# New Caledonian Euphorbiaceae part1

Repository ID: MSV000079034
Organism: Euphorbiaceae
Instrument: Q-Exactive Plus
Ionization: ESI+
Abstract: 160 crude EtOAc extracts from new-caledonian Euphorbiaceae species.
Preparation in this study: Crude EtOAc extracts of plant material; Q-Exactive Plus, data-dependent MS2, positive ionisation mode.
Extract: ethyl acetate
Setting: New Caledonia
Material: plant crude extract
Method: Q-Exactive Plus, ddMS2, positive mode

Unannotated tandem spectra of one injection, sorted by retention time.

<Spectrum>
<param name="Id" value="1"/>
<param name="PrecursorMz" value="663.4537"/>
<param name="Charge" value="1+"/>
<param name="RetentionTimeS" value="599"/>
<msms>
<pt mz="57.071" intensity="148"/>
<pt mz="327.078" intensity="118"/>
<pt mz="383.141" intensity="481"/>
<pt mz="384.143" intensity="26"/>
<pt mz="439.203" intensity="999"/>
<pt mz="440.208" intensity="87"/>
<pt mz="495.266" intensity="976"/>
<pt mz="496.269" intensity="113"/>
<pt mz="551.325" intensity="28"/>
<pt mz="663.459" intensity="63"/>
</msms>
</Spectrum>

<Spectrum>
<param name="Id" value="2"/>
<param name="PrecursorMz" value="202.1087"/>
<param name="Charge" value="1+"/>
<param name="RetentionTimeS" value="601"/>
<msms>
<pt mz="79.030" intensity="42"/>
<pt mz="93.045" intensity="60"/>
<pt mz="95.061" intensity="23"/>
<pt mz="119.060" intensity="25"/>
<pt mz="120.056" intensity="164"/>
<pt mz="121.064" intensity="46"/>
<pt mz="134.071" intensity="39"/>
<pt mz="161.082" intensity="999"/>
<pt mz="162.087" intensity="42"/>
<pt mz="179.092" intensity="65"/>
<pt mz="202.108" intensity="143"/>
</msms>
</Spectrum>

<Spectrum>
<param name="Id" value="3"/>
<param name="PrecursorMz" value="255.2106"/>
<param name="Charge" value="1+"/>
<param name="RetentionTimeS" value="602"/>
<msms>
<pt mz="81.070" intensity="102"/>
<pt mz="95.086" intensity="132"/>
<pt mz="105.070" intensity="94"/>
<pt mz="109.101" intensity="117"/>
<pt mz="121.101" intensity="45"/>
<pt mz="133.101" intensity="107"/>
<pt mz="135.117" intensity="88"/>
<pt mz="145.101" intensity="197"/>
<pt mz="147.117" intensity="366"/>
<pt mz="159.117" intensity="403"/>
<pt mz="161.133" intensity="132"/>
<pt mz="173.132" intensity="456"/>
<pt mz="199.148" intensity="89"/>
<pt mz="255.210" intensity="999"/>
</msms>
</Spectrum>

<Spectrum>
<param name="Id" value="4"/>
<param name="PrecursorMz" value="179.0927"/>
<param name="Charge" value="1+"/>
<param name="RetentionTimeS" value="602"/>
<msms>
<pt mz="56.014" intensity="248"/>
<pt mz="68.050" intensity="55"/>
<pt mz="95.061" intensity="268"/>
<pt mz="96.056" intensity="52"/>
<pt mz="97.040" intensity="202"/>
<pt mz="105.070" intensity="51"/>
<pt mz="110.071" intensity="96"/>
<pt mz="120.056" intensity="65"/>
<pt mz="136.087" intensity="132"/>
<pt mz="137.082" intensity="999"/>
<pt mz="138.102" intensity="103"/>
<pt mz="161.133" intensity="53"/>
<pt mz="162.102" intensity="57"/>
<pt mz="179.093" intensity="151"/>
</msms>
</Spectrum>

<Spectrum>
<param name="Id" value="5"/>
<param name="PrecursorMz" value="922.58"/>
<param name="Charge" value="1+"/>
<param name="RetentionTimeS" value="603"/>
<msms>
<pt mz="473.234" intensity="400"/>
<pt mz="485.230" intensity="273"/>
<pt mz="503.245" intensity="219"/>
<pt mz="515.244" intensity="416"/>
<pt mz="531.238" intensity="480"/>
<pt mz="532.245" intensity="220"/>
<pt mz="533.253" intensity="248"/>
<pt mz="559.233" intensity="400"/>
<pt mz="825.532" intensity="396"/>
<pt mz="826.536" intensity="460"/>
<pt mz="843.539" intensity="779"/>
<pt mz="844.543" intensity="999"/>
<pt mz="853.528" intensity="310"/>
<pt mz="854.526" intensity="309"/>
</msms>
</Spectrum>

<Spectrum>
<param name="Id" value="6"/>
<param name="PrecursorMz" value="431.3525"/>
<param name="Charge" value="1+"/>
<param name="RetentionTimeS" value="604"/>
<msms>
<pt mz="57.071" intensity="411"/>
<pt mz="69.070" intensity="203"/>
<pt mz="71.086" intensity="304"/>
<pt mz="83.086" intensity="110"/>
<pt mz="85.101" intensity="98"/>
<pt mz="95.086" intensity="249"/>
<pt mz="97.101" intensity="98"/>
<pt mz="151.075" intensity="364"/>
<pt mz="164.083" intensity="286"/>
<pt mz="165.054" intensity="193"/>
<pt mz="165.091" intensity="931"/>
<pt mz="167.070" intensity="999"/>
<pt mz="189.091" intensity="204"/>
<pt mz="311.293" intensity="223"/>
</msms>
</Spectrum>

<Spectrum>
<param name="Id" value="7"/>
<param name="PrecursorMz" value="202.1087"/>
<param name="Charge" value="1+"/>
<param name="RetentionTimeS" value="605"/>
<msms>
<pt mz="79.030" intensity="72"/>
<pt mz="93.045" intensity="65"/>
<pt mz="119.061" intensity="30"/>
<pt mz="120.056" intensity="197"/>
<pt mz="121.064" intensity="40"/>
<pt mz="134.071" intensity="38"/>
<pt mz="161.082" intensity="999"/>
<pt mz="162.087" intensity="36"/>
<pt mz="179.093" intensity="57"/>
<pt mz="202.109" intensity="129"/>
</msms>
</Spectrum>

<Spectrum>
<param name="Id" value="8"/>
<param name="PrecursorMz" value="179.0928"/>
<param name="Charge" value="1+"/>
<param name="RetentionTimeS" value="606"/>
<msms>
<pt mz="56.014" intensity="302"/>
<pt mz="68.050" intensity="50"/>
<pt mz="95.061" intensity="293"/>
<pt mz="96.056" intensity="46"/>
<pt mz="97.040" intensity="217"/>
<pt mz="97.076" intensity="48"/>
<pt mz="110.072" intensity="96"/>
<pt mz="120.055" intensity="55"/>
<pt mz="136.087" intensity="103"/>
<pt mz="137.082" intensity="999"/>
<pt mz="138.102" intensity="72"/>
<pt mz="161.082" intensity="55"/>
<pt mz="162.102" intensity="67"/>
<pt mz="179.093" intensity="192"/>
</msms>
</Spectrum>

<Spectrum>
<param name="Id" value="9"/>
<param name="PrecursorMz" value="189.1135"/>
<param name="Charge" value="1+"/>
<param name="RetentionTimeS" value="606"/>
<msms>
<pt mz="66.034" intensity="248"/>
<pt mz="67.030" intensity="109"/>
<pt mz="80.050" intensity="60"/>
<pt mz="106.053" intensity="96"/>
<pt mz="107.061" intensity="792"/>
<pt mz="120.056" intensity="41"/>
<pt mz="147.066" intensity="192"/>
<pt mz="147.079" intensity="112"/>
<pt mz="148.087" intensity="999"/>
<pt mz="149.082" intensity="232"/>
<pt mz="150.090" intensity="43"/>
<pt mz="161.082" intensity="58"/>
<pt mz="173.082" intensity="62"/>
<pt mz="189.113" intensity="667"/>
</msms>
</Spectrum>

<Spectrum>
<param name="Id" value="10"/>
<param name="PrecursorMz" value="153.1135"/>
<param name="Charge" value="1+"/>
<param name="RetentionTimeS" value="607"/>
<msms>
<pt mz="59.061" intensity="90"/>
<pt mz="68.050" intensity="116"/>
<pt mz="70.066" intensity="153"/>
<pt mz="71.061" intensity="105"/>
<pt mz="85.076" intensity="95"/>
<pt mz="95.061" intensity="302"/>
<pt mz="97.076" intensity="90"/>
<pt mz="109.076" intensity="100"/>
<pt mz="110.072" intensity="145"/>
<pt mz="111.080" intensity="122"/>
<pt mz="111.092" intensity="298"/>
<pt mz="112.087" intensity="837"/>
<pt mz="136.087" intensity="570"/>
<pt mz="153.113" intensity="999"/>
</msms>
</Spectrum>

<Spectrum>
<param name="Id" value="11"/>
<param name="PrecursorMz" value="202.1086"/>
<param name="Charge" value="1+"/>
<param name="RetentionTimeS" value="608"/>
<msms>
<pt mz="79.029" intensity="50"/>
<pt mz="93.045" intensity="57"/>
<pt mz="95.060" intensity="26"/>
<pt mz="119.061" intensity="24"/>
<pt mz="120.056" intensity="174"/>
<pt mz="121.063" intensity="34"/>
<pt mz="134.071" intensity="49"/>
<pt mz="145.101" intensity="31"/>
<pt mz="161.082" intensity="999"/>
<pt mz="162.086" intensity="44"/>
<pt mz="179.093" intensity="50"/>
<pt mz="202.109" intensity="118"/>
</msms>
</Spectrum>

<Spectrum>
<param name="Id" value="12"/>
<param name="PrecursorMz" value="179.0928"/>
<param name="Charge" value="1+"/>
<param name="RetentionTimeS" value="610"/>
<msms>
<pt mz="56.014" intensity="324"/>
<pt mz="68.050" intensity="65"/>
<pt mz="95.061" intensity="300"/>
<pt mz="96.056" intensity="63"/>
<pt mz="97.040" intensity="227"/>
<pt mz="97.076" intensity="31"/>
<pt mz="110.072" intensity="99"/>
<pt mz="120.056" intensity="32"/>
<pt mz="136.087" intensity="97"/>
<pt mz="137.082" intensity="999"/>
<pt mz="138.102" intensity="78"/>
<pt mz="161.082" intensity="76"/>
<pt mz="162.102" intensity="72"/>
<pt mz="179.093" intensity="207"/>
</msms>
</Spectrum>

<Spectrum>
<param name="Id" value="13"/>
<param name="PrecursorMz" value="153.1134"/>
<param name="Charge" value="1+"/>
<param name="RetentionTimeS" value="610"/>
<msms>
<pt mz="59.061" intensity="105"/>
<pt mz="68.050" intensity="104"/>
<pt mz="70.066" intensity="154"/>
<pt mz="71.061" intensity="94"/>
<pt mz="85.076" intensity="108"/>
<pt mz="95.061" intensity="304"/>
<pt mz="97.076" intensity="86"/>
<pt mz="109.076" intensity="95"/>
<pt mz="110.072" intensity="141"/>
<pt mz="111.080" intensity="106"/>
<pt mz="111.092" intensity="260"/>
<pt mz="112.087" intensity="810"/>
<pt mz="136.087" intensity="578"/>
<pt mz="153.113" intensity="999"/>
</msms>
</Spectrum>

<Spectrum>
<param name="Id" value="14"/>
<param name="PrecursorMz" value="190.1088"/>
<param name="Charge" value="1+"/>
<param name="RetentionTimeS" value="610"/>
<msms>
<pt mz="66.034" intensity="165"/>
<pt mz="67.030" intensity="235"/>
<pt mz="80.050" intensity="241"/>
<pt mz="107.061" intensity="449"/>
<pt mz="108.056" intensity="137"/>
<pt mz="110.072" intensity="81"/>
<pt mz="122.071" intensity="74"/>
<pt mz="147.066" intensity="140"/>
<pt mz="148.087" intensity="777"/>
<pt mz="149.082" intensity="999"/>
<pt mz="150.090" intensity="385"/>
<pt mz="163.098" intensity="204"/>
<pt mz="173.082" intensity="165"/>
<pt mz="190.108" intensity="504"/>
</msms>
</Spectrum>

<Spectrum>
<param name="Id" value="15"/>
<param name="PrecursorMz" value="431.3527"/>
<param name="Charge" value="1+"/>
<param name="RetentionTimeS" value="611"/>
<msms>
<pt mz="57.070" intensity="335"/>
<pt mz="69.070" intensity="201"/>
<pt mz="71.086" intensity="226"/>
<pt mz="81.070" intensity="237"/>
<pt mz="85.102" intensity="84"/>
<pt mz="95.086" intensity="122"/>
<pt mz="107.086" intensity="110"/>
<pt mz="151.075" intensity="366"/>
<pt mz="164.083" intensity="242"/>
<pt mz="165.091" intensity="999"/>
<pt mz="166.095" intensity="114"/>
<pt mz="167.070" intensity="941"/>
<pt mz="193.087" intensity="198"/>
<pt mz="311.294" intensity="323"/>
</msms>
</Spectrum>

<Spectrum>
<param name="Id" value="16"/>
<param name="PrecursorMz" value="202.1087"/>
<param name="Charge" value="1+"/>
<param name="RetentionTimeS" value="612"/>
<msms>
<pt mz="68.050" intensity="26"/>
<pt mz="79.030" intensity="59"/>
<pt mz="93.045" intensity="56"/>
<pt mz="119.060" intensity="28"/>
<pt mz="120.056" intensity="166"/>
<pt mz="121.064" intensity="45"/>
<pt mz="134.071" intensity="35"/>
<pt mz="161.082" intensity="999"/>
<pt mz="162.088" intensity="45"/>
<pt mz="179.093" intensity="55"/>
<pt mz="202.109" intensity="143"/>
</msms>
</Spectrum>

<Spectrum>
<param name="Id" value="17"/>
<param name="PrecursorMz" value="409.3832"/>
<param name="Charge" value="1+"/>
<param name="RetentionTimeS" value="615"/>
<msms>
<pt mz="69.070" intensity="203"/>
<pt mz="81.070" intensity="436"/>
<pt mz="95.086" intensity="999"/>
<pt mz="107.086" intensity="325"/>
<pt mz="109.101" intensity="746"/>
<pt mz="121.101" intensity="443"/>
<pt mz="123.117" intensity="389"/>
<pt mz="135.117" intensity="306"/>
<pt mz="137.132" intensity="452"/>
<pt mz="149.132" intensity="307"/>
<pt mz="163.149" intensity="277"/>
<pt mz="175.148" intensity="200"/>
<pt mz="191.179" intensity="226"/>
<pt mz="203.179" intensity="187"/>
</msms>
</Spectrum>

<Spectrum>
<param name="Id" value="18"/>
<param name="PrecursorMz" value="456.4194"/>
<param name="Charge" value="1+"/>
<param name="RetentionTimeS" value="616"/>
<msms>
<pt mz="60.045" intensity="132"/>
<pt mz="69.070" intensity="32"/>
<pt mz="70.066" intensity="36"/>
<pt mz="71.086" intensity="42"/>
<pt mz="81.070" intensity="221"/>
<pt mz="85.102" intensity="32"/>
<pt mz="93.070" intensity="67"/>
<pt mz="95.086" intensity="58"/>
<pt mz="107.086" intensity="52"/>
<pt mz="109.101" intensity="42"/>
<pt mz="133.101" intensity="37"/>
<pt mz="135.117" intensity="36"/>
<pt mz="161.132" intensity="48"/>
<pt mz="456.420" intensity="999"/>
</msms>
</Spectrum>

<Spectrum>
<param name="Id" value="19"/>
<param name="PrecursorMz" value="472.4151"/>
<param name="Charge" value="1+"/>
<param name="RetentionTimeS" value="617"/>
<msms>
<pt mz="58.029" intensity="154"/>
<pt mz="60.045" intensity="124"/>
<pt mz="69.070" intensity="114"/>
<pt mz="81.070" intensity="212"/>
<pt mz="95.086" intensity="165"/>
<pt mz="109.101" intensity="111"/>
<pt mz="121.101" intensity="125"/>
<pt mz="135.117" intensity="95"/>
<pt mz="147.117" intensity="121"/>
<pt mz="159.117" intensity="220"/>
<pt mz="395.367" intensity="148"/>
<pt mz="454.404" intensity="999"/>
<pt mz="455.408" intensity="177"/>
<pt mz="472.415" intensity="983"/>
</msms>
</Spectrum>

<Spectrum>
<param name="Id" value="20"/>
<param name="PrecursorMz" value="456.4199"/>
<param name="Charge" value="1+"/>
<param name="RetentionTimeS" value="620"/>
<msms>
<pt mz="57.071" intensity="39"/>
<pt mz="60.045" intensity="137"/>
<pt mz="70.066" intensity="65"/>
<pt mz="71.086" intensity="35"/>
<pt mz="81.070" intensity="225"/>
<pt mz="93.070" intensity="50"/>
<pt mz="95.086" intensity="61"/>
<pt mz="107.086" intensity="37"/>
<pt mz="109.101" intensity="39"/>
<pt mz="121.101" intensity="38"/>
<pt mz="135.117" intensity="39"/>
<pt mz="161.133" intensity="35"/>
<pt mz="397.384" intensity="38"/>
<pt mz="456.420" intensity="999"/>
</msms>
</Spectrum>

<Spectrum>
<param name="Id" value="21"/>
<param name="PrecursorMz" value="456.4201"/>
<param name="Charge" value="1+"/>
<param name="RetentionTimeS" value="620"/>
<msms>
<pt mz="60.045" intensity="208"/>
<pt mz="69.070" intensity="44"/>
<pt mz="70.066" intensity="50"/>
<pt mz="71.086" intensity="52"/>
<pt mz="81.070" intensity="319"/>
<pt mz="93.070" intensity="68"/>
<pt mz="95.086" intensity="78"/>
<pt mz="107.086" intensity="73"/>
<pt mz="111.117" intensity="40"/>
<pt mz="121.101" intensity="51"/>
<pt mz="135.116" intensity="50"/>
<pt mz="147.117" intensity="42"/>
<pt mz="149.132" intensity="44"/>
<pt mz="456.419" intensity="999"/>
</msms>
</Spectrum>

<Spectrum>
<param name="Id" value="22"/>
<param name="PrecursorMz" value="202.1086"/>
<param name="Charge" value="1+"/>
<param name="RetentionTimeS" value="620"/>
<msms>
<pt mz="79.030" intensity="48"/>
<pt mz="93.045" intensity="64"/>
<pt mz="120.056" intensity="156"/>
<pt mz="121.063" intensity="38"/>
<pt mz="134.071" intensity="42"/>
<pt mz="145.101" intensity="40"/>
<pt mz="159.117" intensity="30"/>
<pt mz="161.082" intensity="999"/>
<pt mz="162.087" intensity="37"/>
<pt mz="175.098" intensity="28"/>
<pt mz="179.092" intensity="51"/>
<pt mz="202.109" intensity="143"/>
</msms>
</Spectrum>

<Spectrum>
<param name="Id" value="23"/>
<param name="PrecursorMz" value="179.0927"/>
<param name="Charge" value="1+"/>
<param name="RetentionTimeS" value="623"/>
<msms>
<pt mz="56.014" intensity="316"/>
<pt mz="68.050" intensity="54"/>
<pt mz="95.061" intensity="294"/>
<pt mz="97.040" intensity="219"/>
<pt mz="97.076" intensity="61"/>
<pt mz="110.072" intensity="89"/>
<pt mz="120.056" intensity="69"/>
<pt mz="136.087" intensity="143"/>
<pt mz="137.082" intensity="999"/>
<pt mz="137.107" intensity="45"/>
<pt mz="138.102" intensity="84"/>
<pt mz="161.082" intensity="54"/>
<pt mz="162.102" intensity="63"/>
<pt mz="179.093" intensity="188"/>
</msms>
</Spectrum>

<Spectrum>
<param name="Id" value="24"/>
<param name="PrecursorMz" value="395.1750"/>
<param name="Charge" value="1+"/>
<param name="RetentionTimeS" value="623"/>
<msms>
<pt mz="57.070" intensity="30"/>
<pt mz="69.070" intensity="34"/>
<pt mz="81.070" intensity="31"/>
<pt mz="83.086" intensity="24"/>
<pt mz="95.086" intensity="27"/>
<pt mz="98.097" intensity="999"/>
<pt mz="99.100" intensity="27"/>
<pt mz="182.154" intensity="156"/>
<pt mz="311.117" intensity="578"/>
<pt mz="395.174" intensity="33"/>
</msms>
</Spectrum>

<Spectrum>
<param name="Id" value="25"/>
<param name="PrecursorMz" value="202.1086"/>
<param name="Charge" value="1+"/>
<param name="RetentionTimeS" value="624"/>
<msms>
<pt mz="79.030" intensity="56"/>
<pt mz="93.045" intensity="60"/>
<pt mz="95.061" intensity="31"/>
<pt mz="119.060" intensity="29"/>
<pt mz="120.056" intensity="180"/>
<pt mz="121.064" intensity="57"/>
<pt mz="134.071" intensity="44"/>
<pt mz="161.082" intensity="999"/>
<pt mz="162.087" intensity="46"/>
<pt mz="175.098" intensity="40"/>
<pt mz="179.092" intensity="60"/>
<pt mz="202.109" intensity="161"/>
</msms>
</Spectrum>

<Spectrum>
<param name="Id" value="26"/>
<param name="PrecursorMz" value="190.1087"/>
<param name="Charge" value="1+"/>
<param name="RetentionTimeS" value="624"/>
<msms>
<pt mz="66.034" intensity="246"/>
<pt mz="67.030" intensity="249"/>
<pt mz="80.050" intensity="267"/>
<pt mz="107.061" intensity="809"/>
<pt mz="108.056" intensity="171"/>
<pt mz="111.080" intensity="66"/>
<pt mz="122.071" intensity="81"/>
<pt mz="147.067" intensity="80"/>
<pt mz="148.087" intensity="999"/>
<pt mz="149.082" intensity="930"/>
<pt mz="150.090" intensity="218"/>
<pt mz="163.098" intensity="139"/>
<pt mz="173.083" intensity="143"/>
<pt mz="190.108" intensity="580"/>
</msms>
</Spectrum>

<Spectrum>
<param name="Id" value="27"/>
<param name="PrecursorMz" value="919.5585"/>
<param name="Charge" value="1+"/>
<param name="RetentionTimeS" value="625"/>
<msms>
<pt mz="64.045" intensity="370"/>
<pt mz="433.366" intensity="221"/>
<pt mz="475.209" intensity="311"/>
<pt mz="477.270" intensity="528"/>
<pt mz="491.245" intensity="827"/>
<pt mz="493.386" intensity="999"/>
<pt mz="503.245" intensity="486"/>
<pt mz="504.249" intensity="283"/>
<pt mz="506.270" intensity="223"/>
<pt mz="518.231" intensity="488"/>
<pt mz="519.278" intensity="758"/>
<pt mz="531.239" intensity="228"/>
<pt mz="535.264" intensity="375"/>
<pt mz="563.266" intensity="731"/>
</msms>
</Spectrum>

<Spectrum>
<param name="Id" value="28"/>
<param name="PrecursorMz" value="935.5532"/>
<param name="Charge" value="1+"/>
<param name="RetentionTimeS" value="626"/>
<msms>
<pt mz="420.228" intensity="152"/>
<pt mz="448.262" intensity="117"/>
<pt mz="461.232" intensity="179"/>
<pt mz="465.228" intensity="273"/>
<pt mz="492.218" intensity="113"/>
<pt mz="493.214" intensity="183"/>
<pt mz="503.244" intensity="999"/>
<pt mz="504.250" intensity="368"/>
<pt mz="507.275" intensity="123"/>
<pt mz="534.215" intensity="231"/>
<pt mz="534.253" intensity="207"/>
<pt mz="535.278" intensity="242"/>
<pt mz="551.271" intensity="181"/>
<pt mz="579.261" intensity="409"/>
</msms>
</Spectrum>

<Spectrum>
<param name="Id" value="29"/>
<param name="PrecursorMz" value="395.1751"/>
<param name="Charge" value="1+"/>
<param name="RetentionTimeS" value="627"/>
<msms>
<pt mz="57.070" intensity="40"/>
<pt mz="69.070" intensity="41"/>
<pt mz="81.070" intensity="39"/>
<pt mz="83.086" intensity="33"/>
<pt mz="95.086" intensity="32"/>
<pt mz="98.097" intensity="999"/>
<pt mz="99.100" intensity="30"/>
<pt mz="182.154" intensity="170"/>
<pt mz="294.091" intensity="32"/>
<pt mz="311.117" intensity="517"/>
<pt mz="312.119" intensity="29"/>
<pt mz="395.174" intensity="30"/>
</msms>
</Spectrum>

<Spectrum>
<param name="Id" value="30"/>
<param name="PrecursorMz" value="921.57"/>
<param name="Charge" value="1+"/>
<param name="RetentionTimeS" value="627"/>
<msms>
<pt mz="476.211" intensity="360"/>
<pt mz="477.263" intensity="375"/>
<pt mz="478.275" intensity="510"/>
<pt mz="491.243" intensity="606"/>
<pt mz="492.248" intensity="999"/>
<pt mz="504.248" intensity="433"/>
<pt mz="505.259" intensity="391"/>
<pt mz="506.263" intensity="316"/>
<pt mz="507.271" intensity="315"/>
<pt mz="519.275" intensity="309"/>
<pt mz="520.284" intensity="635"/>
<pt mz="536.265" intensity="333"/>
<pt mz="563.264" intensity="333"/>
<pt mz="564.270" intensity="656"/>
</msms>
</Spectrum>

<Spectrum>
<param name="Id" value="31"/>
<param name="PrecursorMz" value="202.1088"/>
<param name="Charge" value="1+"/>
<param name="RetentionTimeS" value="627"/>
<msms>
<pt mz="79.030" intensity="38"/>
<pt mz="93.045" intensity="63"/>
<pt mz="95.061" intensity="30"/>
<pt mz="119.060" intensity="29"/>
<pt mz="120.056" intensity="135"/>
<pt mz="121.064" intensity="32"/>
<pt mz="134.071" intensity="41"/>
<pt mz="161.082" intensity="999"/>
<pt mz="162.088" intensity="49"/>
<pt mz="175.098" intensity="25"/>
<pt mz="179.093" intensity="54"/>
<pt mz="202.109" intensity="123"/>
</msms>
</Spectrum>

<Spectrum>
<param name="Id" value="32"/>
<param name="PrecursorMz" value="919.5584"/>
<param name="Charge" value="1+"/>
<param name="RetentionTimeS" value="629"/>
<msms>
<pt mz="475.211" intensity="341"/>
<pt mz="477.272" intensity="479"/>
<pt mz="491.245" intensity="999"/>
<pt mz="492.251" intensity="234"/>
<pt mz="503.244" intensity="563"/>
<pt mz="504.252" intensity="234"/>
<pt mz="505.262" intensity="194"/>
<pt mz="506.269" intensity="217"/>
<pt mz="518.231" intensity="470"/>
<pt mz="519.279" intensity="651"/>
<pt mz="531.238" intensity="266"/>
<pt mz="535.278" intensity="427"/>
<pt mz="549.249" intensity="212"/>
<pt mz="563.266" intensity="701"/>
</msms>
</Spectrum>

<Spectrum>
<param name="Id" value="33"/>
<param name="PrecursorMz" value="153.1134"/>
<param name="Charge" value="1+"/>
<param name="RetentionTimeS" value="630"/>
<msms>
<pt mz="59.061" intensity="97"/>
<pt mz="68.050" intensity="104"/>
<pt mz="70.066" intensity="157"/>
<pt mz="71.061" intensity="99"/>
<pt mz="85.076" intensity="98"/>
<pt mz="95.061" intensity="298"/>
<pt mz="97.076" intensity="99"/>
<pt mz="109.076" intensity="143"/>
<pt mz="110.072" intensity="155"/>
<pt mz="111.080" intensity="135"/>
<pt mz="111.092" intensity="293"/>
<pt mz="112.087" intensity="890"/>
<pt mz="136.087" intensity="607"/>
<pt mz="153.113" intensity="999"/>
</msms>
</Spectrum>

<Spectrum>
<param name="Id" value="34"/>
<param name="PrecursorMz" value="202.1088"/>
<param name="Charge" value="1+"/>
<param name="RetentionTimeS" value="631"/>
<msms>
<pt mz="79.029" intensity="42"/>
<pt mz="93.045" intensity="48"/>
<pt mz="95.061" intensity="26"/>
<pt mz="120.056" intensity="172"/>
<pt mz="121.064" intensity="37"/>
<pt mz="134.071" intensity="34"/>
<pt mz="161.082" intensity="999"/>
<pt mz="162.086" intensity="43"/>
<pt mz="175.097" intensity="25"/>
<pt mz="179.092" intensity="51"/>
<pt mz="202.109" intensity="135"/>
</msms>
</Spectrum>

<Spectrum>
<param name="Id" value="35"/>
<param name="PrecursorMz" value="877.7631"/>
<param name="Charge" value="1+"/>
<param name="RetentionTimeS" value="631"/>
<msms>
<pt mz="63.958" intensity="121"/>
<pt mz="311.294" intensity="33"/>
<pt mz="451.376" intensity="999"/>
<pt mz="452.380" intensity="135"/>
</msms>
</Spectrum>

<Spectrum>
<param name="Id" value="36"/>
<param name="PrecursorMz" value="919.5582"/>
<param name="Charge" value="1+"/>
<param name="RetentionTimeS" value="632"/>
<msms>
<pt mz="420.231" intensity="252"/>
<pt mz="475.212" intensity="439"/>
<pt mz="476.209" intensity="207"/>
<pt mz="477.274" intensity="268"/>
<pt mz="491.245" intensity="596"/>
<pt mz="503.245" intensity="674"/>
<pt mz="504.252" intensity="225"/>
<pt mz="518.232" intensity="999"/>
<pt mz="519.273" intensity="336"/>
<pt mz="521.217" intensity="240"/>
<pt mz="531.241" intensity="206"/>
<pt mz="535.264" intensity="387"/>
<pt mz="563.265" intensity="582"/>
<pt mz="651.277" intensity="246"/>
</msms>
</Spectrum>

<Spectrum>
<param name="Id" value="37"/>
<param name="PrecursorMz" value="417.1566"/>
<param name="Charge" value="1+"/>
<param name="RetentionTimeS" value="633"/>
<msms>
<pt mz="98.097" intensity="222"/>
<pt mz="126.120" intensity="26"/>
<pt mz="145.915" intensity="24"/>
<pt mz="150.067" intensity="86"/>
<pt mz="151.075" intensity="226"/>
<pt mz="153.054" intensity="32"/>
<pt mz="182.153" intensity="59"/>
<pt mz="191.106" intensity="40"/>
<pt mz="223.037" intensity="26"/>
<pt mz="236.008" intensity="24"/>
<pt mz="301.752" intensity="26"/>
<pt mz="417.157" intensity="999"/>
</msms>
</Spectrum>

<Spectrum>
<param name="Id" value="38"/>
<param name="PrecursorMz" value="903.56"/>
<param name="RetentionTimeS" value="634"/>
<msms>
<pt mz="459.216" intensity="132"/>
<pt mz="473.233" intensity="101"/>
<pt mz="485.232" intensity="211"/>
<pt mz="503.245" intensity="273"/>
<pt mz="515.243" intensity="281"/>
<pt mz="531.239" intensity="999"/>
<pt mz="532.243" intensity="206"/>
<pt mz="533.255" intensity="108"/>
<pt mz="549.247" intensity="120"/>
<pt mz="559.235" intensity="450"/>
<pt mz="560.240" intensity="105"/>
<pt mz="591.261" intensity="276"/>
<pt mz="609.265" intensity="94"/>
<pt mz="825.527" intensity="134"/>
</msms>
</Spectrum>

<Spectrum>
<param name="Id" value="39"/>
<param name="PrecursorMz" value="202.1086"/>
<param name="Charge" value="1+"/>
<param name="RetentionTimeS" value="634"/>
<msms>
<pt mz="68.050" intensity="33"/>
<pt mz="79.030" intensity="60"/>
<pt mz="93.045" intensity="57"/>
<pt mz="119.060" intensity="29"/>
<pt mz="120.056" intensity="155"/>
<pt mz="121.063" intensity="39"/>
<pt mz="134.071" intensity="44"/>
<pt mz="161.082" intensity="999"/>
<pt mz="175.098" intensity="37"/>
<pt mz="179.092" intensity="69"/>
<pt mz="202.109" intensity="125"/>
</msms>
</Spectrum>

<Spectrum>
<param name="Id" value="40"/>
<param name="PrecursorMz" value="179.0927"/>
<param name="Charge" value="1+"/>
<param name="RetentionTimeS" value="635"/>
<msms>
<pt mz="56.014" intensity="345"/>
<pt mz="95.061" intensity="245"/>
<pt mz="96.056" intensity="52"/>
<pt mz="97.040" intensity="192"/>
<pt mz="110.072" intensity="103"/>
<pt mz="120.055" intensity="58"/>
<pt mz="134.956" intensity="33"/>
<pt mz="136.087" intensity="139"/>
<pt mz="137.082" intensity="999"/>
<pt mz="138.102" intensity="61"/>
<pt mz="155.975" intensity="55"/>
<pt mz="161.082" intensity="69"/>
<pt mz="162.103" intensity="63"/>
<pt mz="179.093" intensity="172"/>
</msms>
</Spectrum>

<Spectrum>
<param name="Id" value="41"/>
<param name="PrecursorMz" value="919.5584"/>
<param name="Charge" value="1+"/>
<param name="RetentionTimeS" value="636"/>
<msms>
<pt mz="420.231" intensity="255"/>
<pt mz="475.213" intensity="470"/>
<pt mz="477.275" intensity="246"/>
<pt mz="491.244" intensity="556"/>
<pt mz="503.245" intensity="735"/>
<pt mz="504.250" intensity="312"/>
<pt mz="518.232" intensity="999"/>
<pt mz="519.274" intensity="250"/>
<pt mz="531.240" intensity="473"/>
<pt mz="535.237" intensity="328"/>
<pt mz="535.262" intensity="319"/>
<pt mz="549.249" intensity="246"/>
<pt mz="563.266" intensity="576"/>
<pt mz="651.281" intensity="246"/>
</msms>
</Spectrum>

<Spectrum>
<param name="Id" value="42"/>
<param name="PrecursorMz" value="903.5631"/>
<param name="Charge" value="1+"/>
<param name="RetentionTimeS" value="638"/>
<msms>
<pt mz="459.216" intensity="274"/>
<pt mz="460.225" intensity="999"/>
<pt mz="461.230" intensity="281"/>
<pt mz="473.233" intensity="234"/>
<pt mz="492.252" intensity="635"/>
<pt mz="505.220" intensity="262"/>
<pt mz="519.238" intensity="536"/>
<pt mz="520.245" intensity="263"/>
<pt mz="531.239" intensity="176"/>
<pt mz="533.255" intensity="194"/>
<pt mz="547.271" intensity="214"/>
<pt mz="635.285" intensity="197"/>
<pt mz="825.531" intensity="636"/>
<pt mz="826.534" intensity="210"/>
</msms>
</Spectrum>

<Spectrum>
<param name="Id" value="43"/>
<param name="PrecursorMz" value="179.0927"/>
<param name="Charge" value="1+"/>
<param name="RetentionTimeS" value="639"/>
<msms>
<pt mz="56.014" intensity="382"/>
<pt mz="68.050" intensity="80"/>
<pt mz="95.061" intensity="317"/>
<pt mz="96.056" intensity="53"/>
<pt mz="97.040" intensity="299"/>
<pt mz="97.076" intensity="80"/>
<pt mz="110.072" intensity="129"/>
<pt mz="136.087" intensity="183"/>
<pt mz="137.082" intensity="999"/>
<pt mz="138.102" intensity="77"/>
<pt mz="155.975" intensity="78"/>
<pt mz="161.082" intensity="73"/>
<pt mz="162.102" intensity="83"/>
<pt mz="179.093" intensity="196"/>
</msms>
</Spectrum>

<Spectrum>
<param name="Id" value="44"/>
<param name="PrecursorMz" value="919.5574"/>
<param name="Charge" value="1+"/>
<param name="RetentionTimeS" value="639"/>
<msms>
<pt mz="476.263" intensity="163"/>
<pt mz="477.269" intensity="81"/>
<pt mz="485.233" intensity="205"/>
<pt mz="503.245" intensity="423"/>
<pt mz="504.250" intensity="191"/>
<pt mz="513.229" intensity="150"/>
<pt mz="515.245" intensity="281"/>
<pt mz="531.239" intensity="999"/>
<pt mz="532.243" intensity="206"/>
<pt mz="559.234" intensity="490"/>
<pt mz="560.236" intensity="80"/>
<pt mz="591.260" intensity="390"/>
<pt mz="592.264" intensity="84"/>
<pt mz="659.287" intensity="105"/>
</msms>
</Spectrum>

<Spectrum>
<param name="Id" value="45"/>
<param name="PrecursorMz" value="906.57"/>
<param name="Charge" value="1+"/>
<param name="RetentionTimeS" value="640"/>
<msms>
<pt mz="460.224" intensity="637"/>
<pt mz="461.229" intensity="999"/>
<pt mz="462.234" intensity="772"/>
<pt mz="492.255" intensity="250"/>
<pt mz="493.255" intensity="503"/>
<pt mz="494.259" intensity="391"/>
<pt mz="506.224" intensity="305"/>
<pt mz="520.242" intensity="529"/>
<pt mz="521.246" intensity="573"/>
<pt mz="522.251" intensity="217"/>
<pt mz="549.280" intensity="228"/>
<pt mz="637.295" intensity="235"/>
<pt mz="827.538" intensity="599"/>
<pt mz="828.545" intensity="231"/>
</msms>
</Spectrum>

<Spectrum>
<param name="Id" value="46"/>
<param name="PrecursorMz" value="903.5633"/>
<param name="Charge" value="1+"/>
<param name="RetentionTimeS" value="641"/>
<msms>
<pt mz="459.217" intensity="283"/>
<pt mz="460.225" intensity="999"/>
<pt mz="461.230" intensity="289"/>
<pt mz="473.234" intensity="184"/>
<pt mz="492.252" intensity="597"/>
<pt mz="505.221" intensity="335"/>
<pt mz="519.239" intensity="546"/>
<pt mz="520.244" intensity="298"/>
<pt mz="531.239" intensity="186"/>
<pt mz="533.255" intensity="198"/>
<pt mz="547.270" intensity="212"/>
<pt mz="593.276" intensity="143"/>
<pt mz="635.286" intensity="228"/>
<pt mz="825.530" intensity="372"/>
</msms>
</Spectrum>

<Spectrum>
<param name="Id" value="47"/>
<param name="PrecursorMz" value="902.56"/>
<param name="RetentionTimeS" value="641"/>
<msms>
<pt mz="459.217" intensity="351"/>
<pt mz="460.225" intensity="999"/>
<pt mz="473.233" intensity="305"/>
<pt mz="492.252" intensity="659"/>
<pt mz="505.220" intensity="281"/>
<pt mz="515.244" intensity="196"/>
<pt mz="519.239" intensity="570"/>
<pt mz="520.246" intensity="182"/>
<pt mz="531.239" intensity="201"/>
<pt mz="533.255" intensity="232"/>
<pt mz="547.272" intensity="255"/>
<pt mz="575.264" intensity="181"/>
<pt mz="635.285" intensity="232"/>
<pt mz="825.531" intensity="336"/>
</msms>
</Spectrum>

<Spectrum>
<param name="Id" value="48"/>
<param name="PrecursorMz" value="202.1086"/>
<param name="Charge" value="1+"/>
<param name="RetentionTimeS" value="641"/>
<msms>
<pt mz="79.029" intensity="56"/>
<pt mz="93.045" intensity="51"/>
<pt mz="114.956" intensity="29"/>
<pt mz="120.056" intensity="152"/>
<pt mz="121.063" intensity="41"/>
<pt mz="134.071" intensity="49"/>
<pt mz="161.082" intensity="999"/>
<pt mz="162.087" intensity="64"/>
<pt mz="179.093" intensity="61"/>
<pt mz="202.108" intensity="177"/>
</msms>
</Spectrum>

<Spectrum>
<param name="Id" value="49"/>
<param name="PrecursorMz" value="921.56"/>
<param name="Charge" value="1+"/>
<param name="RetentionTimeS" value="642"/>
<msms>
<pt mz="477.263" intensity="252"/>
<pt mz="486.237" intensity="205"/>
<pt mz="503.244" intensity="250"/>
<pt mz="504.249" intensity="412"/>
<pt mz="505.255" intensity="171"/>
<pt mz="515.242" intensity="274"/>
<pt mz="516.246" intensity="313"/>
<pt mz="531.240" intensity="537"/>
<pt mz="532.242" intensity="999"/>
<pt mz="533.244" intensity="320"/>
<pt mz="559.234" intensity="316"/>
<pt mz="560.237" intensity="470"/>
<pt mz="591.257" intensity="215"/>
<pt mz="592.263" intensity="456"/>
</msms>
</Spectrum>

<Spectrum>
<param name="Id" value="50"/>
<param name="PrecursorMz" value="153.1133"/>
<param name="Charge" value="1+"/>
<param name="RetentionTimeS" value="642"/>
<msms>
<pt mz="59.061" intensity="105"/>
<pt mz="68.050" intensity="81"/>
<pt mz="70.066" intensity="163"/>
<pt mz="71.061" intensity="93"/>
<pt mz="85.076" intensity="109"/>
<pt mz="95.061" intensity="288"/>
<pt mz="97.076" intensity="94"/>
<pt mz="109.076" intensity="95"/>
<pt mz="110.072" intensity="192"/>
<pt mz="111.080" intensity="113"/>
<pt mz="111.092" intensity="307"/>
<pt mz="112.087" intensity="805"/>
<pt mz="136.087" intensity="536"/>
<pt mz="153.113" intensity="999"/>
</msms>
</Spectrum>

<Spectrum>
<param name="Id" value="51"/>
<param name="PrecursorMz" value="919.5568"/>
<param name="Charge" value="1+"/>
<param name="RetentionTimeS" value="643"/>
<msms>
<pt mz="465.228" intensity="110"/>
<pt mz="476.260" intensity="250"/>
<pt mz="477.269" intensity="88"/>
<pt mz="485.234" intensity="214"/>
<pt mz="503.245" intensity="664"/>
<pt mz="504.249" intensity="312"/>
<pt mz="513.228" intensity="142"/>
<pt mz="515.244" intensity="266"/>
<pt mz="531.239" intensity="999"/>
<pt mz="532.243" intensity="202"/>
<pt mz="559.234" intensity="493"/>
<pt mz="560.235" intensity="83"/>
<pt mz="591.260" intensity="505"/>
<pt mz="659.284" intensity="100"/>
</msms>
</Spectrum>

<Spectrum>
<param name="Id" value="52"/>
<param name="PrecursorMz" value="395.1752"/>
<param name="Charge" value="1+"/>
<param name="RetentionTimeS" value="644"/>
<msms>
<pt mz="57.070" intensity="38"/>
<pt mz="69.070" intensity="29"/>
<pt mz="81.070" intensity="33"/>
<pt mz="95.086" intensity="30"/>
<pt mz="98.097" intensity="999"/>
<pt mz="182.154" intensity="184"/>
<pt mz="293.105" intensity="27"/>
<pt mz="311.117" intensity="532"/>
<pt mz="312.120" intensity="32"/>
</msms>
</Spectrum>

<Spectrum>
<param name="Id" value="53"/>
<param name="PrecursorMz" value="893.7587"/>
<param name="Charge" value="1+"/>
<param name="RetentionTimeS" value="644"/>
<msms>
<pt mz="451.375" intensity="999"/>
<pt mz="452.379" intensity="108"/>
<pt mz="465.370" intensity="93"/>
<pt mz="893.764" intensity="122"/>
</msms>
</Spectrum>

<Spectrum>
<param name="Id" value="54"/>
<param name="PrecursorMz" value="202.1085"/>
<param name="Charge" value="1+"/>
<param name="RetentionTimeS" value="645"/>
<msms>
<pt mz="66.007" intensity="33"/>
<pt mz="79.030" intensity="49"/>
<pt mz="93.045" intensity="51"/>
<pt mz="114.956" intensity="35"/>
<pt mz="119.060" intensity="34"/>
<pt mz="120.056" intensity="152"/>
<pt mz="121.064" intensity="39"/>
<pt mz="134.071" intensity="33"/>
<pt mz="161.082" intensity="999"/>
<pt mz="162.087" intensity="46"/>
<pt mz="175.098" intensity="43"/>
<pt mz="179.093" intensity="77"/>
<pt mz="202.108" intensity="117"/>
</msms>
</Spectrum>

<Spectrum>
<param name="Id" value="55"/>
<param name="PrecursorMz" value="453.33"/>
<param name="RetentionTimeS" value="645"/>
<msms>
<pt mz="187.036" intensity="147"/>
<pt mz="208.883" intensity="241"/>
<pt mz="226.893" intensity="252"/>
<pt mz="285.815" intensity="257"/>
<pt mz="287.831" intensity="95"/>
<pt mz="291.804" intensity="170"/>
<pt mz="308.807" intensity="641"/>
<pt mz="309.814" intensity="91"/>
<pt mz="318.792" intensity="999"/>
<pt mz="325.810" intensity="251"/>
<pt mz="326.817" intensity="144"/>
<pt mz="336.802" intensity="868"/>
<pt mz="363.789" intensity="162"/>
<pt mz="381.802" intensity="105"/>
</msms>
</Spectrum>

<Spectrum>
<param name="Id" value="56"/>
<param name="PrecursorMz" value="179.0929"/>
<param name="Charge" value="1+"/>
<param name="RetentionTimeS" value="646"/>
<msms>
<pt mz="56.014" intensity="371"/>
<pt mz="65.965" intensity="60"/>
<pt mz="95.061" intensity="281"/>
<pt mz="97.040" intensity="231"/>
<pt mz="105.070" intensity="36"/>
<pt mz="110.071" intensity="68"/>
<pt mz="112.087" intensity="30"/>
<pt mz="120.056" intensity="68"/>
<pt mz="136.087" intensity="128"/>
<pt mz="137.082" intensity="999"/>
<pt mz="138.103" intensity="101"/>
<pt mz="161.083" intensity="63"/>
<pt mz="162.103" intensity="68"/>
<pt mz="179.093" intensity="184"/>
</msms>
</Spectrum>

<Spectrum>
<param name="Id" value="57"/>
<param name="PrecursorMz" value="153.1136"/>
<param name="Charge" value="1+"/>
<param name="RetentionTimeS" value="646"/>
<msms>
<pt mz="59.061" intensity="80"/>
<pt mz="68.050" intensity="94"/>
<pt mz="70.066" intensity="159"/>
<pt mz="85.077" intensity="106"/>
<pt mz="95.061" intensity="258"/>
<pt mz="97.076" intensity="76"/>
<pt mz="109.076" intensity="110"/>
<pt mz="110.072" intensity="174"/>
<pt mz="111.080" intensity="105"/>
<pt mz="111.092" intensity="236"/>
<pt mz="112.087" intensity="763"/>
<pt mz="135.092" intensity="80"/>
<pt mz="136.087" intensity="592"/>
<pt mz="153.113" intensity="999"/>
</msms>
</Spectrum>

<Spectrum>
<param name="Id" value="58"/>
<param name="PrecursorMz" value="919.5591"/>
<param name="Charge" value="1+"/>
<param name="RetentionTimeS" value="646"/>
<msms>
<pt mz="465.228" intensity="248"/>
<pt mz="476.260" intensity="335"/>
<pt mz="477.271" intensity="112"/>
<pt mz="485.235" intensity="152"/>
<pt mz="501.229" intensity="118"/>
<pt mz="503.244" intensity="882"/>
<pt mz="504.248" intensity="387"/>
<pt mz="513.228" intensity="121"/>
<pt mz="515.245" intensity="233"/>
<pt mz="531.239" intensity="999"/>
<pt mz="532.245" intensity="187"/>
<pt mz="545.256" intensity="124"/>
<pt mz="559.234" intensity="430"/>
<pt mz="591.260" intensity="476"/>
</msms>
</Spectrum>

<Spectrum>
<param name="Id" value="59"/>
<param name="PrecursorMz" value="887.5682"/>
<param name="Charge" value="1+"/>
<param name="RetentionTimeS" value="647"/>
<msms>
<pt mz="459.218" intensity="182"/>
<pt mz="460.223" intensity="98"/>
<pt mz="461.233" intensity="53"/>
<pt mz="473.232" intensity="66"/>
<pt mz="519.240" intensity="103"/>
<pt mz="532.245" intensity="52"/>
<pt mz="533.255" intensity="756"/>
<pt mz="534.258" intensity="158"/>
<pt mz="575.263" intensity="59"/>
<pt mz="592.268" intensity="346"/>
<pt mz="593.276" intensity="999"/>
<pt mz="594.279" intensity="156"/>
<pt mz="827.546" intensity="130"/>
<pt mz="887.563" intensity="119"/>
</msms>
</Spectrum>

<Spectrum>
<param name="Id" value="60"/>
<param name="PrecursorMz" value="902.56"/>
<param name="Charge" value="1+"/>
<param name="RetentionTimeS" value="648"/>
<msms>
<pt mz="459.217" intensity="506"/>
<pt mz="460.225" intensity="204"/>
<pt mz="473.234" intensity="819"/>
<pt mz="487.252" intensity="348"/>
<pt mz="492.253" intensity="147"/>
<pt mz="503.245" intensity="489"/>
<pt mz="515.245" intensity="803"/>
<pt mz="519.236" intensity="173"/>
<pt mz="531.239" intensity="229"/>
<pt mz="547.274" intensity="277"/>
<pt mz="575.266" intensity="999"/>
<pt mz="601.282" intensity="239"/>
<pt mz="661.302" intensity="169"/>
<pt mz="825.532" intensity="366"/>
</msms>
</Spectrum>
